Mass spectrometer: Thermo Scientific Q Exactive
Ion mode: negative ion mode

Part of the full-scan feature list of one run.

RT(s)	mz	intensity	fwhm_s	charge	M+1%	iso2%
575	140.964	1.1e5	3	-	-	-
575	147.023	4.3e4	5	-	-	-
575	146.910	3.5e4	5	-	-	-
575	119.059	2.6e4	3	-	-	-
575	323.021	2.6e4	33	-	-	-
575	118.976	2.4e4	4	-	-	-
575	120.988	2.1e4	4	-	-	-
575	126.951	1.8e4	5	-	-	-
575	180.030	1.6e4	30	-	-	-
576	224.067	5.4e4	10	-	-	-
576	129.019	3.3e4	10	-	-	-
576	121.072	2.7e4	50	-	-	-
576	241.018	3.4e4	26	-	-	-
576	90.028	2.5e4	15	-	-	-
576	191.056	1.9e4	11	-	-	-
576	215.128	1.7e4	6	-	-	-
576	158.082	1.7e4	194	-	-	-
577	257.052	1.9e4	44	-	-	-
577	210.038	1.9e4	4	-	-	-
577	173.081	2.4e4	11	-	-	-
577	222.968	1.6e4	41	-	-	-
577	171.947	1.6e4	5	-	-	-
577	146.046	9.3e4	5	-	-	-
577	174.992	5.8e4	28	-	-	-
577	213.013	3.5e4	5	-	-	-
577	515.101	2.4e4	6	-	-	-
577	225.051	2.2e4	5	-	-	-
577	180.958	1.9e4	21	-	-	-
577	161.012	1.7e4	5	-	-	-
577	142.014	1.6e4	7	-	-	-
578	246.929	2.0e4	18	-	-	-
578	117.004	2.0e4	22	-	-	-
578	144.975	3.6e4	20	-	-	-
578	245.077	3.5e4	6	-	-	-
578	132.030	2.6e4	5	-	-	-
578	130.051	2.3e4	10	-	-	-
578	122.993	2.0e4	6	-	-	-
578	228.957	1.9e4	6	-	-	-
579	143.915	1.1e5	14	-	-	-
579	157.025	3.3e4	4	-	-	-
